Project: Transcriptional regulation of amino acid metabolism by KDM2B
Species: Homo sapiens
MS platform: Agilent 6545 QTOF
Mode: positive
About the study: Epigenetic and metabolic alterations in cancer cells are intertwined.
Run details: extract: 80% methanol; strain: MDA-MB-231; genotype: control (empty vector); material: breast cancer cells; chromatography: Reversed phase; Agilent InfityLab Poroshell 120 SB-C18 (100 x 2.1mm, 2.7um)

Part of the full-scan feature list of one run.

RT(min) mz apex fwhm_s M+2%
4.59 247.1282 4.6e6 4 -
4.65 195.1225 1.9e6 4 -
4.66 233.0585 3.4e6 6 4
4.93 253.1179 2.5e6 4 -
4.93 238.1068 2.3e6 5 -
4.96 280.1284 1.8e6 4 -
5.01 152.1279 2.1e6 4 -
5.08 205.0970 2.0e8 4 1
5.08 188.0705 7.3e7 4 -
5.08 409.1865 1.5e7 3 3
5.08 146.0597 3.4e6 3 -
5.08 159.0914 2.6e6 3 -
5.08 294.1438 2.1e6 4 2
5.08 227.0786 2.0e6 5 -
5.08 144.0806 1.7e6 4 -
5.14 146.1173 3.5e6 4 -
5.22 237.1230 2.6e6 4 -
5.31 267.1333 2.8e6 4 -
5.38 192.0684 5.6e6 4 -
5.38 237.1260 2.1e6 4 -
5.39 144.0653 2.9e6 6 -
5.39 281.1123 1.9e6 4 -
5.40 208.0636 7.0e6 4 5
5.40 295.1282 5.2e6 4 2
5.40 196.0025 3.5e6 329 -
5.40 253.1210 2.7e6 4 -
5.40 222.0793 2.6e6 4 -
5.45 163.9765 3.9e6 293 -
5.48 135.1012 1.8e6 4 -
5.55 377.1841 2.1e6 4 4
5.57 298.0968 3.3e7 4 4
5.57 314.0910 6.0e6 4 4
5.57 296.0802 2.3e6 4 -
5.59 246.1691 3.6e6 4 -
5.61 160.0423 1.7e6 5 -
5.63 231.1702 7.3e6 4 1
5.64 261.1435 3.0e6 5 -
5.80 130.1590 4.0e6 5 -
5.80 180.1013 2.1e6 4 -
5.91 115.0754 5.7e7 6 -
5.91 132.1019 5.6e6 6 -
5.91 97.0652 5.2e6 6 -
5.93 261.1436 4.0e6 4 -
5.93 335.1047 3.4e6 4 4
5.94 247.0741 1.7e6 5 -
6.01 114.0914 7.6e6 5 -
6.02 180.0651 3.0e6 4 -
6.25 653.3048 2.0e6 4 -
6.30 300.2009 2.8e6 16 -
6.31 454.2469 6.9e6 4 -
6.31 442.1462 4.4e6 4 3
6.36 88.0762 6.8e6 555 -
6.37 175.0895 3.0e6 31 4
6.37 159.1126 1.9e6 458 -
6.42 234.1330 9.3e7 5 1
6.42 305.1870 4.7e6 5 -
6.42 260.1291 3.8e6 5 -
6.42 279.1911 3.7e6 5 -
6.44 265.1538 4.9e6 4 1
6.55 251.6649 1.9e6 4 -
6.68 194.0811 8.2e6 5 -
6.68 239.1387 3.4e6 5 -
6.69 442.5917 1.8e6 4 -
6.77 245.1856 2.8e6 4 -
6.79 318.1906 1.8e6 29 -
6.83 329.1490 6.5e6 5 2
6.91 344.2279 8.2e6 7 2
6.98 149.1170 2.1e6 6 -
7.03 113.0962 3.7e6 9 -
7.16 210.1348 3.6e6 4 -
7.18 245.1856 1.1e7 4 1
7.43 388.2536 1.5e7 5 3
7.54 950.2889 4.7e6 4 -
7.54 950.4904 4.6e6 4 -
7.54 792.0744 4.0e6 4 -
7.54 950.0876 3.6e6 4 -
7.54 950.6917 3.3e6 4 -
7.54 679.0646 3.1e6 4 -
7.54 791.9098 3.1e6 4 -
7.54 679.2091 3.0e6 4 -
7.54 792.4088 2.8e6 4 -
7.54 594.4345 2.2e6 4 -
7.54 594.3075 2.2e6 4 -
7.54 679.3531 2.2e6 4 -
7.54 950.8930 1.9e6 4 -
7.54 594.1837 1.8e6 4 -
7.55 678.9220 2.4e6 4 -
7.64 794.4108 3.6e6 4 -
7.64 953.0946 3.5e6 5 -
7.64 953.2901 3.4e6 5 -
7.64 952.8925 2.9e6 5 -
7.64 794.2461 2.6e6 4 -
7.64 681.0665 2.6e6 4 -
7.64 953.4924 2.5e6 5 -
7.64 681.2098 2.3e6 5 -
7.64 794.7452 2.3e6 4 -
7.64 680.9233 2.1e6 5 -
7.64 596.0601 2.0e6 4 -
7.64 596.1844 1.8e6 4 -
7.64 681.3532 1.8e6 5 -
7.72 565.9242 1.0e7 4 -
7.72 646.6265 9.1e6 4 -
7.72 566.0495 8.2e6 4 -
7.72 565.7981 7.8e6 5 -
7.72 948.0887 7.8e6 6 -
7.72 593.0589 7.8e6 5 -
7.72 646.7684 7.7e6 5 -
7.72 646.4834 7.0e6 5 2
7.72 566.1740 6.0e6 4 -
7.72 904.8731 5.7e6 6 -
7.72 754.2292 5.1e6 6 -
7.72 646.9127 4.8e6 5 -
7.72 790.5756 4.8e6 6 -
7.72 905.0747 4.7e6 6 -
7.72 904.6730 4.3e6 6 -
7.72 754.0624 4.2e6 6 -
7.72 905.2748 3.5e6 6 -
7.72 647.0555 3.5e6 4 -
7.72 677.9231 3.4e6 6 -
7.72 1130.8377 3.3e6 6 -
7.72 565.6731 3.1e6 6 12
7.72 754.5636 3.1e6 6 -
7.72 592.6825 3.0e6 6 -
7.72 646.3397 2.8e6 6 -
7.72 1130.5907 2.6e6 5 -
7.72 1131.3413 2.0e6 6 -
7.72 905.4756 1.9e6 6 -
7.72 904.4712 1.9e6 6 -
7.72 753.8951 1.7e6 5 -
7.73 677.4940 8.6e6 6 -
7.73 592.9329 8.4e6 6 -
7.73 790.2415 7.4e6 6 -
7.73 677.6363 7.0e6 6 -
7.73 592.8078 6.8e6 5 -
7.73 948.2879 6.6e6 6 -
7.73 677.3506 6.3e6 6 -
7.73 790.0751 6.0e6 6 -
7.73 947.8874 5.8e6 6 -
7.73 677.7791 5.5e6 6 -
7.73 593.1829 5.0e6 6 -
7.73 948.4882 4.8e6 6 -
7.73 1184.8610 3.0e6 6 -
7.73 948.6890 2.8e6 6 -
7.73 1184.6096 2.4e6 6 -
7.73 677.2073 2.2e6 6 -
7.73 947.6875 2.2e6 6 -
7.73 789.9067 2.2e6 6 -
7.73 1185.3588 1.9e6 6 -
7.73 593.4342 1.8e6 5 -
7.73 678.0669 1.8e6 5 -
7.79 335.1058 6.1e7 4 5
7.81 620.0354 3.0e6 5 -
7.87 204.1360 1.5e7 5 -
7.87 407.2658 1.1e7 4 3
7.89 432.2804 1.5e7 4 3
7.93 279.1703 1.3e7 4 1
8.04 394.1797 2.8e6 4 4
8.06 279.1700 2.6e6 4 -
8.19 129.1273 2.8e6 5 -
8.20 111.1171 1.9e7 5 -
8.20 192.1954 1.9e6 5 -
8.30 476.3059 9.8e6 5 4
8.38 393.1729 1.1e8 4 2
8.39 948.4598 2.0e6 4 -
8.39 948.2105 2.0e6 4 -
8.46 204.1226 2.9e6 5 -
8.57 359.2281 2.2e6 5 -
8.58 185.1647 2.1e6 11 -
8.66 520.3326 7.3e6 4 5
8.73 381.0997 2.4e6 5 -
8.73 238.1068 1.8e6 4 -
8.74 373.2444 2.0e6 4 -
8.86 185.1646 2.0e6 9 -
8.99 564.3588 4.1e6 4 6
9.01 163.1325 9.4e6 5 -
9.01 180.1591 3.7e6 4 -
9.01 208.1903 2.1e6 4 -
9.01 117.0909 1.9e6 5 -
9.18 109.1012 1.7e8 5 -
9.18 127.1117 3.8e7 5 -
9.18 145.1220 3.2e7 5 -
9.18 167.1037 3.5e6 4 -
9.18 162.1484 3.4e6 6 -
9.18 234.1866 2.4e6 6 -
9.19 444.2814 3.1e6 4 4
9.20 720.3737 2.6e6 3 -
9.24 381.1102 2.0e6 3 4
9.24 702.6207 1.7e6 6 -
9.27 381.0996 1.9e6 4 -
9.28 608.3839 1.8e6 4 6
9.31 199.1799 2.5e6 8 -
9.33 642.1881 2.2e6 9 10
9.38 310.1296 3.2e6 6 -
9.50 218.2108 2.0e6 4 -
9.50 702.6963 2.0e6 5 -
9.51 611.2732 2.1e6 4 -
9.53 309.1257 3.0e7 6 5
9.55 353.1161 3.3e7 6 4
9.58 163.1324 4.6e6 5 -
9.64 199.1800 1.4e7 6 -
9.84 335.1053 3.6e6 5 4
9.89 572.3132 3.6e6 5 5
9.91 292.2010 2.2e6 5 -
9.92 337.2589 2.0e6 5 2
9.95 206.1382 2.0e6 6 -
9.98 199.1800 6.0e6 8 -
10.04 355.0630 3.3e7 6 4
10.15 456.1259 4.0e7 5 8
10.32 169.1332 4.3e6 10 -
10.32 111.1168 1.9e6 5 -
10.50 771.4346 3.3e6 5 -
10.76 187.1260 1.7e6 39 -
10.78 456.1255 2.2e6 5 9
10.78 419.3145 1.7e6 48 -
10.82 367.1312 3.6e6 4 4
10.91 679.4353 1.7e6 4 10
10.93 456.1259 5.7e7 5 7
10.98 236.0731 2.2e6 6 5
10.98 219.0469 1.8e6 7 4
11.08 367.1314 1.2e7 5 4
11.12 213.1955 3.3e6 5 -
11.37 679.4389 1.6e7 4 10
11.37 340.2214 8.6e6 4 -
11.38 367.1310 3.0e6 4 4
11.45 161.1531 3.4e6 6 -
11.45 143.1427 2.9e6 6 -
11.46 223.1435 1.9e6 6 -
11.47 214.0892 1.9e6 5 -
11.74 133.1009 3.0e6 91 -
11.83 300.2774 6.0e6 5 -
11.90 230.1744 1.0e7 5 1
11.90 212.1639 5.2e6 5 -
11.90 275.2320 3.6e6 5 -
11.93 482.2344 2.2e6 4 4
11.99 246.2422 2.2e6 4 -
12.03 227.2113 2.4e6 6 -
12.05 163.1115 1.9e7 5 -
12.16 227.2115 4.1e6 5 -
12.17 241.2268 2.7e6 5 -
12.23 216.1956 4.8e6 4 -
12.30 223.0958 4.5e6 4 -
12.30 177.0543 3.9e6 4 -
12.50 241.2269 1.1e7 6 1
12.52 232.1904 2.4e6 5 -
12.65 837.5295 1.7e7 4 13
12.65 419.2698 1.0e7 5 -
12.67 268.1538 3.7e6 4 -
12.76 272.1844 1.9e6 4 -
12.76 255.1584 1.7e6 4 -
12.80 158.1538 4.8e7 5 -
12.84 179.1061 3.4e6 5 -
12.88 244.1903 1.2e8 4 1
12.88 226.1799 5.2e7 4 1
12.88 289.2478 2.4e7 5 1
12.88 258.2060 6.7e6 4 -
12.88 266.1723 3.9e6 4 -
12.88 198.1848 2.9e6 4 -
12.88 487.3731 2.1e6 3 -
12.90 412.2611 2.0e6 4 -
12.93 419.2693 1.4e8 5 -
12.93 837.5304 8.2e7 5 13
12.93 430.2599 2.7e6 5 -
12.93 441.7982 2.6e6 6 -
13.02 241.2267 2.8e6 8 -
13.06 228.1956 8.9e6 6 -
13.09 225.1480 2.3e6 4 -
13.09 279.0924 2.1e6 4 -
13.16 451.3274 1.1e7 7 4
13.18 393.2850 3.2e8 5 3
13.18 376.2586 1.8e8 5 3
13.18 421.3175 7.5e7 6 4
13.18 768.5381 4.4e7 4 12
13.18 408.2848 8.5e6 5 3
13.18 751.5084 8.2e6 3 11
13.18 796.5673 4.6e6 4 12
13.18 398.2396 3.5e6 5 2
13.18 463.3270 2.5e6 6 -
13.18 419.3009 1.9e6 4 -
13.18 1143.7897 1.9e6 4 26
13.19 449.3470 6.8e6 6 -
13.46 211.1801 2.1e6 6 -
13.59 411.2718 2.9e6 5 -
13.66 311.1849 1.1e7 4 2
13.66 356.2424 2.4e6 4 -
13.71 88.0762 3.6e6 4 -
13.72 274.2737 1.0e7 5 1
13.73 211.1801 2.9e6 7 -
13.75 463.2955 2.3e6 5 -
13.75 258.2056 1.9e6 4 -
13.76 528.6660 2.4e6 5 -
13.80 255.2425 1.9e6 5 -
13.81 191.1425 2.3e6 5 -
13.82 295.1894 3.2e6 4 -
13.89 241.2269 3.2e6 4 -
13.92 195.1013 1.1e7 5 -
13.92 230.2472 3.8e6 4 -
13.94 290.2683 2.7e6 5 -
14.03 294.2261 2.7e6 4 2
14.12 305.2210 2.0e6 5 -
14.13 230.2473 1.7e7 5 1
14.14 262.2004 1.8e6 4 -
14.17 172.1693 2.3e6 4 -
14.17 269.2578 2.3e6 20 -
14.17 283.2738 2.2e6 6 -
14.19 88.1125 3.8e6 40 -
14.22 258.2057 1.2e7 4 -
14.22 407.1115 1.9e6 5 4
14.26 432.2371 1.1e7 4 5
14.26 460.2676 4.3e6 4 5
14.26 415.2101 4.1e6 4 4
14.40 269.2578 2.1e6 6 -
14.44 88.0762 4.1e6 8 -
14.44 293.1734 2.3e6 4 -
14.51 272.2212 2.8e6 4 -
14.53 304.2988 4.9e6 5 2
14.53 291.1004 1.9e6 5 -
14.67 228.1954 1.4e7 6 -
14.67 242.2107 6.1e6 5 -
14.67 319.2944 2.3e6 6 -
14.99 343.2941 6.4e6 5 3
14.99 277.1788 2.1e6 4 -
14.99 161.0956 1.9e6 4 -
15.03 327.0773 4.0e6 4 -
15.04 332.3307 2.1e6 6 -
15.11 296.2217 5.1e7 5 2
15.11 107.0492 4.2e6 5 -
15.11 324.2528 2.8e6 4 -
15.17 235.1685 8.6e6 4 -
15.19 427.1181 4.4e7 5 5
15.26 332.3301 6.6e6 5 3
15.27 258.2787 4.2e7 5 1
15.28 279.2059 8.2e7 4 1
15.28 219.1737 9.0e6 4 -
15.28 324.2640 5.8e6 4 3
15.31 277.1790 5.3e6 4 -
15.32 249.1841 9.7e6 4 -
15.49 332.3308 1.1e7 5 3
15.53 425.1363 4.3e6 4 -
15.59 228.1949 5.0e6 23 -
15.61 279.1586 1.3e7 4 -
15.61 324.2158 1.8e6 4 -
15.62 181.0489 2.0e6 6 -
15.62 163.0386 1.8e6 5 -
15.63 91.0545 1.9e6 4 -
15.65 313.1428 1.3e7 4 -
15.65 358.2003 2.3e6 4 -
15.68 310.2009 2.7e7 4 2
15.68 307.2006 1.8e7 4 2
15.68 219.1741 1.3e7 5 1
15.68 503.1472 3.7e6 6 7
15.68 338.2319 3.2e6 4 -
15.68 247.1685 2.4e6 4 -
15.68 352.2585 1.8e6 5 2
15.74 279.1580 5.7e6 4 -
15.77 200.2004 5.9e6 4 -
15.84 284.3304 2.1e6 5 -
15.85 219.1740 4.6e7 5 1
15.85 291.2065 4.3e7 4 -
15.85 336.2642 8.2e6 4 -
15.85 581.4063 1.8e6 3 7
15.99 285.2420 1.3e7 5 2
15.99 271.2265 1.2e7 5 -
15.99 316.2841 2.7e6 5 -
16.01 288.2526 4.5e6 6 -
16.01 360.3609 3.2e6 5 -
16.11 399.2494 1.8e6 4 4
16.16 310.2370 7.0e6 4 -
16.16 255.2310 2.8e6 8 -
16.18 319.2011 4.1e6 4 2
16.23 360.3609 5.7e6 4 -
16.27 371.3260 4.8e6 5 2
16.32 288.2526 2.9e6 4 -
16.32 271.2255 2.2e6 5 -
16.33 304.2471 3.1e6 4 -
16.40 164.9842 1.2e7 256 -
16.41 173.9844 3.3e6 299 -
16.50 271.2257 4.3e6 4 -
16.50 132.9579 2.7e6 244 -
16.50 285.2419 2.3e6 6 -
16.53 281.2465 2.0e6 5 -
16.57 284.2939 2.0e6 10 -
16.65 244.1900 3.5e6 11 -
16.66 228.1954 9.3e6 10 -
16.66 431.3836 2.0e6 9 -
16.74 271.2263 4.1e6 4 -
16.74 285.2418 2.0e6 4 -
16.96 299.2573 8.3e6 7 -
16.99 313.2729 6.9e6 7 -
17.00 316.2837 3.4e6 8 -
17.01 383.3982 1.1e7 12 -
17.01 283.2624 2.2e6 11 -
17.02 271.2256 2.4e6 4 -
17.05 338.3410 1.0e8 12 3
17.05 675.6759 5.4e6 8 13
17.05 384.4023 2.7e6 13 -
17.05 360.3224 2.4e6 10 -
17.07 251.0456 8.2e6 3 -
17.07 363.1703 4.7e6 3 2
17.08 408.2282 2.2e6 4 4
17.08 355.3672 1.9e6 16 -
